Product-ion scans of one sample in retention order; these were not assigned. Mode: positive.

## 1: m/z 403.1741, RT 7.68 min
{81.070, 4%; 93.070, 5%; 107.086, 5%; 119.086, 6%; 123.081, 6%; 131.086, 5%; 133.101, 5%; 157.101, 7%; 171.117, 6%; 187.112, 4%; 197.133, 6%; 211.148, 5%; 283.168, 5%; 297.185, 5%; 311.165, 5%; 311.200, 5%; 325.144, 5%; 339.160, 5%; 339.196, 6%; 343.155, 5%; 357.169, 7%; 357.207, 9%; 359.183, 8%; 367.191, 6%; 371.148, 6%; 385.160, 13%; 385.204, 11%; 403.173, 100%}

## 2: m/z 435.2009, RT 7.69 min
{93.070, 10%; 95.086, 11%; 105.070, 12%; 107.086, 12%; 109.065, 12%; 119.086, 14%; 123.081, 12%; 133.101, 10%; 135.080, 11%; 145.101, 15%; 157.101, 11%; 159.117, 13%; 161.097, 12%; 173.097, 12%; 177.090, 11%; 185.133, 10%; 197.132, 11%; 255.138, 10%; 269.154, 10%; 329.174, 12%; 339.159, 11%; 371.184, 18%; 371.223, 10%; 389.197, 11%; 399.179, 13%; 399.219, 12%; 417.188, 22%; 435.207, 100%}

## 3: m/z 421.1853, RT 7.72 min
{107.086, 12%; 119.086, 11%; 121.101, 13%; 131.086, 10%; 133.101, 11%; 149.096, 10%; 157.101, 10%; 159.117, 11%; 171.117, 15%; 173.133, 10%; 175.112, 10%; 177.091, 12%; 187.112, 13%; 199.112, 10%; 201.090, 9%; 203.107, 10%; 215.107, 9%; 269.155, 10%; 297.185, 10%; 339.195, 10%; 343.154, 13%; 357.170, 13%; 357.207, 12%; 385.162, 10%; 385.202, 12%; 403.175, 19%; 403.214, 14%; 421.183, 100%}

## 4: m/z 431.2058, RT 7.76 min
{93.070, 50%; 95.049, 47%; 105.071, 47%; 107.086, 95%; 121.065, 55%; 121.101, 46%; 123.081, 53%; 133.101, 51%; 135.081, 76%; 145.101, 51%; 157.102, 54%; 159.080, 56%; 195.116, 56%; 197.134, 49%; 199.112, 51%; 209.133, 61%; 225.128, 48%; 265.159, 46%; 321.185, 47%; 325.179, 52%; 335.165, 55%; 353.175, 55%; 367.190, 55%; 371.186, 58%; 385.202, 57%; 399.185, 47%; 413.197, 100%; 413.239, 51%}

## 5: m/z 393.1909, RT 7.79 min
{95.086, 18%; 107.086, 16%; 109.101, 19%; 119.086, 18%; 123.081, 17%; 131.086, 16%; 133.101, 22%; 135.080, 16%; 147.117, 20%; 157.101, 17%; 161.096, 17%; 171.117, 21%; 201.128, 20%; 209.133, 20%; 255.138, 24%; 269.153, 27%; 283.170, 22%; 287.165, 19%; 297.149, 27%; 301.180, 21%; 311.164, 20%; 315.160, 37%; 329.175, 35%; 347.185, 23%; 357.169, 28%; 361.166, 19%; 375.179, 41%; 393.195, 100%}

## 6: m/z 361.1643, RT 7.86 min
{107.086, 9%; 121.101, 9%; 133.101, 8%; 145.101, 9%; 157.101, 10%; 171.117, 9%; 183.117, 10%; 185.096, 9%; 195.117, 9%; 197.133, 9%; 209.133, 8%; 237.127, 8%; 241.122, 9%; 255.139, 10%; 269.154, 12%; 283.134, 9%; 283.170, 10%; 297.149, 14%; 297.185, 12%; 301.144, 12%; 301.181, 8%; 315.159, 16%; 315.196, 13%; 325.144, 8%; 325.181, 11%; 343.158, 20%; 343.188, 22%; 361.163, 100%}

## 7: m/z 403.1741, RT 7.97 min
{95.086, 5%; 107.086, 7%; 119.086, 10%; 121.101, 8%; 133.101, 5%; 145.101, 7%; 157.101, 6%; 171.116, 5%; 173.097, 5%; 183.118, 6%; 223.148, 6%; 229.123, 5%; 243.138, 6%; 251.142, 6%; 279.174, 5%; 293.154, 7%; 311.164, 6%; 311.201, 5%; 325.180, 7%; 339.196, 11%; 343.155, 5%; 357.167, 5%; 357.208, 5%; 367.191, 6%; 371.148, 7%; 385.162, 8%; 385.203, 16%; 403.173, 100%}

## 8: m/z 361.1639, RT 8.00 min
{107.086, 7%; 121.101, 5%; 133.101, 6%; 157.101, 6%; 159.117, 6%; 171.117, 6%; 183.117, 5%; 197.133, 6%; 209.133, 6%; 227.106, 5%; 227.142, 7%; 241.122, 6%; 255.138, 9%; 255.175, 6%; 269.154, 6%; 283.135, 7%; 283.166, 8%; 287.163, 5%; 297.149, 9%; 297.185, 9%; 301.143, 7%; 315.159, 13%; 315.196, 7%; 325.142, 8%; 325.180, 6%; 343.155, 13%; 343.189, 15%; 361.163, 100%}

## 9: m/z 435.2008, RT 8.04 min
{93.070, 11%; 105.070, 11%; 107.086, 19%; 109.065, 15%; 109.102, 14%; 119.086, 12%; 133.102, 15%; 145.102, 13%; 147.080, 11%; 149.097, 11%; 159.117, 13%; 161.096, 13%; 171.117, 11%; 183.117, 11%; 203.108, 11%; 211.113, 11%; 255.138, 12%; 283.136, 12%; 297.150, 11%; 311.165, 14%; 353.213, 13%; 357.171, 15%; 371.185, 12%; 389.199, 13%; 399.181, 21%; 417.187, 33%; 418.191, 11%; 435.205, 100%}

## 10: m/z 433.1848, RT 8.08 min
{95.085, 53%; 105.070, 37%; 119.086, 53%; 121.065, 43%; 121.101, 39%; 123.081, 41%; 133.101, 45%; 135.080, 37%; 145.101, 38%; 147.081, 39%; 149.096, 37%; 157.101, 46%; 171.117, 52%; 173.096, 41%; 187.112, 39%; 199.112, 40%; 217.122, 33%; 243.136, 33%; 281.155, 40%; 299.164, 40%; 309.186, 49%; 355.152, 41%; 369.207, 41%; 379.190, 34%; 387.218, 41%; 397.200, 72%; 401.159, 53%; 415.212, 100%}

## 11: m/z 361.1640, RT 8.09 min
{119.086, 7%; 143.086, 6%; 145.101, 8%; 157.101, 7%; 159.117, 6%; 161.096, 6%; 171.117, 9%; 183.117, 6%; 197.133, 7%; 209.132, 7%; 213.128, 7%; 227.107, 6%; 237.127, 6%; 241.123, 6%; 255.137, 7%; 269.154, 9%; 273.150, 6%; 283.134, 6%; 283.169, 6%; 297.149, 9%; 297.186, 9%; 301.145, 7%; 315.159, 14%; 315.196, 8%; 325.180, 9%; 343.153, 14%; 343.191, 18%; 361.162, 100%}

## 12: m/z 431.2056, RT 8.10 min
{83.049, 8%; 93.070, 9%; 95.086, 7%; 109.065, 8%; 119.086, 12%; 121.101, 7%; 133.101, 9%; 141.070, 16%; 145.101, 8%; 155.086, 11%; 157.101, 9%; 159.117, 9%; 173.096, 9%; 181.101, 9%; 183.117, 9%; 185.133, 8%; 190.159, 16%; 195.117, 11%; 197.132, 7%; 227.107, 7%; 353.175, 9%; 367.189, 10%; 389.259, 14%; 395.184, 9%; 413.196, 17%; 413.239, 9%; 414.252, 9%; 431.204, 100%}

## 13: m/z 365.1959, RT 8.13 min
{107.086, 19%; 109.065, 22%; 133.102, 26%; 139.076, 17%; 147.117, 22%; 157.101, 24%; 161.133, 19%; 171.117, 24%; 173.096, 20%; 173.133, 22%; 185.133, 19%; 199.112, 18%; 213.127, 17%; 227.107, 18%; 245.117, 19%; 245.155, 18%; 255.174, 19%; 259.170, 22%; 273.185, 45%; 283.169, 36%; 287.164, 29%; 291.197, 20%; 301.180, 64%; 319.191, 39%; 329.174, 33%; 347.148, 22%; 347.186, 100%; 365.199, 55%}

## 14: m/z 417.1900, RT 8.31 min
{81.070, 6%; 93.070, 5%; 105.070, 5%; 107.085, 5%; 109.065, 5%; 119.085, 6%; 133.101, 5%; 145.101, 5%; 157.101, 9%; 161.096, 7%; 163.112, 5%; 171.116, 5%; 173.096, 5%; 183.117, 7%; 185.132, 5%; 211.111, 5%; 279.173, 5%; 293.188, 5%; 325.180, 5%; 353.209, 7%; 371.184, 7%; 373.197, 6%; 376.183, 5%; 381.167, 6%; 385.161, 6%; 399.177, 10%; 399.217, 11%; 417.187, 100%}

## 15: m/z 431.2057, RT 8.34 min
{83.049, 32%; 93.070, 60%; 105.070, 44%; 107.085, 34%; 119.085, 30%; 123.080, 31%; 133.101, 50%; 135.081, 40%; 141.070, 33%; 147.080, 39%; 147.117, 30%; 159.117, 31%; 175.112, 41%; 183.117, 45%; 190.160, 45%; 197.133, 30%; 201.091, 32%; 203.108, 40%; 213.128, 33%; 225.127, 33%; 321.184, 33%; 335.165, 35%; 349.216, 31%; 357.207, 44%; 367.189, 52%; 395.224, 50%; 413.190, 100%; 413.242, 40%}

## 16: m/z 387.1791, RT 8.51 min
{95.086, 4%; 107.086, 4%; 121.101, 5%; 123.081, 5%; 135.080, 5%; 145.102, 4%; 149.097, 4%; 157.102, 5%; 159.117, 7%; 183.117, 4%; 187.112, 4%; 189.091, 5%; 197.097, 4%; 197.132, 5%; 213.128, 5%; 281.155, 4%; 295.170, 6%; 309.186, 5%; 323.165, 6%; 323.201, 6%; 341.175, 5%; 341.213, 5%; 343.188, 5%; 351.195, 5%; 355.153, 5%; 369.167, 9%; 369.207, 11%; 387.178, 100%}

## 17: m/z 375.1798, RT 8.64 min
{95.086, 9%; 109.065, 9%; 121.102, 8%; 123.081, 8%; 135.081, 12%; 157.101, 8%; 171.117, 7%; 183.117, 9%; 185.097, 7%; 209.133, 8%; 211.148, 7%; 255.138, 8%; 269.154, 8%; 283.170, 7%; 297.148, 7%; 297.186, 7%; 311.164, 10%; 311.201, 8%; 315.158, 10%; 325.105, 8%; 329.175, 8%; 329.211, 8%; 339.159, 11%; 339.198, 8%; 343.155, 8%; 357.169, 17%; 357.207, 13%; 375.178, 100%}

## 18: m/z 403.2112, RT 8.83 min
{81.070, 40%; 95.086, 34%; 105.070, 36%; 107.086, 49%; 109.065, 34%; 119.086, 40%; 133.101, 44%; 143.086, 35%; 145.101, 41%; 157.101, 34%; 159.117, 38%; 169.101, 34%; 173.096, 33%; 201.128, 31%; 209.132, 35%; 211.147, 34%; 227.142, 39%; 293.189, 31%; 297.185, 48%; 311.200, 32%; 321.185, 44%; 325.179, 38%; 327.159, 33%; 339.196, 49%; 357.206, 69%; 359.183, 37%; 385.202, 100%; 385.243, 33%}

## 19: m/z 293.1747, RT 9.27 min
{95.085, 18%; 107.086, 14%; 109.101, 12%; 119.085, 18%; 121.101, 14%; 123.081, 11%; 133.101, 17%; 145.101, 18%; 147.117, 13%; 149.096, 12%; 159.117, 19%; 163.112, 14%; 173.096, 13%; 173.133, 14%; 181.049, 22%; 187.112, 12%; 191.107, 33%; 209.117, 54%; 219.102, 13%; 219.138, 14%; 229.159, 12%; 233.154, 14%; 237.112, 84%; 247.170, 21%; 257.154, 11%; 275.164, 29%; 275.201, 13%; 293.173, 100%}

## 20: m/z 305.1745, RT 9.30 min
{83.049, 16%; 89.060, 32%; 97.065, 11%; 107.070, 6%; 111.044, 58%; 115.075, 52%; 119.085, 6%; 129.055, 39%; 143.070, 21%; 145.122, 13%; 155.070, 65%; 157.101, 8%; 159.117, 7%; 161.081, 21%; 163.133, 11%; 171.117, 6%; 173.132, 7%; 185.133, 6%; 187.097, 100%; 199.111, 6%; 213.164, 6%; 227.144, 5%; 241.159, 8%; 245.154, 9%; 259.169, 11%; 287.164, 15%; 287.200, 8%; 305.173, 84%}

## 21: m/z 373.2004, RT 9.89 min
{81.070, 11%; 83.049, 10%; 93.070, 9%; 95.086, 10%; 105.070, 8%; 107.085, 11%; 109.065, 8%; 109.102, 8%; 121.101, 10%; 123.080, 7%; 133.101, 8%; 135.081, 15%; 137.097, 8%; 145.101, 13%; 157.101, 7%; 159.118, 8%; 163.112, 8%; 171.117, 11%; 239.143, 11%; 257.155, 8%; 295.170, 8%; 309.184, 7%; 313.180, 12%; 327.196, 8%; 337.254, 15%; 355.192, 7%; 355.227, 11%; 373.199, 100%}

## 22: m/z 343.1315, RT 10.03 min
{81.070, 5%; 88.076, 3%; 93.070, 3%; 95.086, 5%; 107.086, 4%; 109.101, 3%; 119.086, 4%; 121.101, 3%; 133.101, 3%; 135.117, 3%; 145.101, 4%; 149.096, 3%; 197.132, 3%; 209.133, 3%; 223.148, 3%; 230.162, 4%; 258.156, 3%; 276.169, 8%; 280.199, 8%; 282.279, 100%; 283.170, 5%; 294.178, 4%; 297.186, 3%; 311.164, 3%; 325.181, 5%; 325.215, 3%; 326.305, 14%; 343.131, 58%}

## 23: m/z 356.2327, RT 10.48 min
{121.065, 3%; 165.091, 3%; 227.128, 7%; 318.241, 5%; 320.256, 100%; 356.229, 11%}

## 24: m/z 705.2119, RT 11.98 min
{91.058, 100%; 149.045, 10%; 167.056, 29%; 223.064, 22%; 224.065, 19%; 225.043, 22%; 225.062, 14%; 226.044, 13%; 227.041, 13%; 285.008, 30%; 286.008, 23%; 287.007, 28%; 299.061, 36%; 300.062, 37%; 301.059, 29%; 302.060, 14%; 355.071, 30%; 356.071, 38%; 357.069, 44%; 358.068, 33%; 359.027, 20%; 360.030, 36%; 361.026, 35%; 362.027, 18%; 372.103, 13%; 430.091, 13%; 431.087, 13%; 432.085, 18%}

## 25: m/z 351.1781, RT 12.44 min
{87.977, 100%; 152.965, 43%; 173.989, 42%; 195.970, 12%; 216.000, 11%; 220.952, 29%; 237.981, 35%}

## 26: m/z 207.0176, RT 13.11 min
{115.964, 100%; 116.972, 8%; 133.975, 44%; 156.991, 12%; 165.991, 7%; 184.002, 14%; 207.018, 2%}

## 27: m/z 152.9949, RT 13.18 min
{79.997, 7%; 88.004, 16%; 88.023, 3%; 88.952, 13%; 89.002, 100%; 97.010, 8%; 98.007, 47%; 98.017, 9%; 100.014, 30%; 101.011, 11%; 102.022, 2%; 106.963, 4%; 107.012, 3%; 109.019, 7%; 111.020, 7%; 111.968, 59%; 112.018, 41%; 115.964, 6%; 117.960, 28%; 118.967, 4%; 121.023, 2%; 127.990, 4%; 129.979, 28%; 130.017, 4%; 133.975, 3%; 135.970, 15%; 140.976, 11%; 152.995, 4%}

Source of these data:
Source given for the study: environmental samples
Acquired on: Q Exactive
Study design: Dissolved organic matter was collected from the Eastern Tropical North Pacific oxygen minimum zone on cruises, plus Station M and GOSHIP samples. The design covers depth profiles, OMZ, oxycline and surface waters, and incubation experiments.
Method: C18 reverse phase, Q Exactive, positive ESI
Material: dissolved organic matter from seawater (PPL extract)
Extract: solid phase extraction (PPL), methanol
Project: Lab ETNP 2017 and 2018
Keywords: DOM, marine metabolomes
Accession: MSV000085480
